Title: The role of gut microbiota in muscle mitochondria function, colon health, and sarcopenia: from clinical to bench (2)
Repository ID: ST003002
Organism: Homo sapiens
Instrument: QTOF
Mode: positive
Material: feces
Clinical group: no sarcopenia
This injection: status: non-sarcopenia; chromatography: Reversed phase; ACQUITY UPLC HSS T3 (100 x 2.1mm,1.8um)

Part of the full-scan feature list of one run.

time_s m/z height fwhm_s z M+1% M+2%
41 284.972 2.0e3 2 - - -
41 112.896 1.6e3 2 - - -
41 300.946 5.8e3 2 - - -
41 480.925 2.0e3 2 - - -
41 382.949 1.3e3 2 - - -
42 136.940 4.2e4 3 1 1 9
42 316.920 1.6e4 3 1 4 18
42 332.894 1.3e4 2 1 5 22
42 234.917 1.1e4 2 - - -
42 218.943 7.7e3 3 - - -
42 414.896 6.0e3 2 - - -
42 496.899 5.2e3 2 - - -
42 512.873 5.0e3 2 - - -
42 398.923 4.1e3 2 - - -
42 594.876 3.7e3 2 - - -
42 610.849 3.5e3 2 - - -
42 578.901 2.7e3 2 - - -
42 236.915 1.9e3 3 - - -
42 416.894 1.6e3 2 - - -
42 514.872 1.5e3 2 - - -
42 528.847 1.7e3 2 - - -
43 212.851 5.9e3 2 - - -
44 303.155 2.9e3 2 - - -
44 147.114 2.7e3 2 - - -
44 130.086 2.6e3 1 - - -
44 84.081 1.8e3 2 - - -
44 189.159 1.7e3 2 - - -
44 131.082 2.7e3 2 - - -
44 174.896 1.9e3 2 - - -
45 165.132 2.2e5 2 1 4 -
46 203.088 7.4e4 2 1 4 4
47 136.940 1.0e4 3 - - -
47 332.894 3.6e3 2 - - -
47 234.917 3.4e3 2 - - -
47 316.920 2.9e3 2 - - -
47 218.943 1.7e3 2 - - -
48 235.202 4.3e3 2 - - -
49 94.066 1.2e5 2 1 4 -
49 146.155 5.8e4 2 1 6 -
49 104.108 5.2e4 2 1 4 -
49 170.058 1.4e4 2 - - -
49 198.090 7.3e3 2 - - -
49 176.011 5.2e3 2 - - -
49 182.058 4.2e3 2 - - -
49 187.115 1.8e3 2 - - -
49 247.202 1.6e3 2 - - -
49 182.116 1.4e3 1 - - -
49 301.152 1.3e3 1 - - -
49 179.147 7.2e3 3 - - -
49 108.081 3.2e3 3 - - -
50 138.056 1.8e4 2 - - -
50 132.102 1.0e4 3 1 5 -
50 291.228 7.0e3 2 - - -
50 297.181 4.2e3 2 - - -
50 303.228 3.6e3 2 - - -
50 116.071 1.8e3 2 - - -
50 70.065 1.5e3 3 - - -
50 152.107 1.4e3 3 - - -
50 160.134 6.9e5 3 1 6 -
50 146.118 8.3e3 4 1 7 -
50 110.061 6.9e3 3 - - -
50 144.102 6.0e3 3 - - -
50 118.086 4.5e3 3 - - -
50 194.118 3.3e3 3 1 15 -
50 86.097 2.6e3 3 - - -
50 55.055 1.3e3 3 - - -
51 101.060 7.3e3 3 1 6 -
51 130.086 5.7e3 3 - - -
51 124.076 4.3e3 3 - - -
51 84.081 2.9e3 3 - - -
51 230.187 2.9e3 3 - - -
51 157.133 2.2e3 3 - - -
51 180.102 2.3e3 6 - - -
51 226.144 2.1e3 2 - - -
51 226.108 1.5e3 2 - - -
52 165.132 9.3e4 5 - - -
53 239.026 9.7e3 5 1 15 16
53 146.165 8.4e3 3 1 6 -
53 161.012 3.1e3 5 1 16 19
53 90.007 2.3e3 11 - - -
53 129.139 1.5e3 3 - - -
54 255.004 2.6e4 12 1 6 6
54 176.989 1.8e4 12 - - -
54 188.176 7.6e3 3 1 7 -
54 129.013 1.9e3 11 - - -
54 166.135 3.0e3 5 - - -
55 104.108 1.2e4 3 - - -
55 246.181 1.1e4 2 1 10 -
55 202.192 2.2e3 2 - - -
55 190.097 1.4e3 2 - - -
56 94.066 1.5e5 2 1 3 -
56 292.959 2.4e3 11 - - -
56 214.945 1.5e3 12 - - -
57 97.995 8.5e3 13 - - -
57 72.081 2.0e5 3 1 2 -
57 137.002 2.8e3 13 - - -
58 138.092 3.6e3 2 - - -
58 140.071 5.6e3 2 1 8 -
59 110.061 5.5e4 2 1 4 -
59 63.999 2.8e3 16 - - -
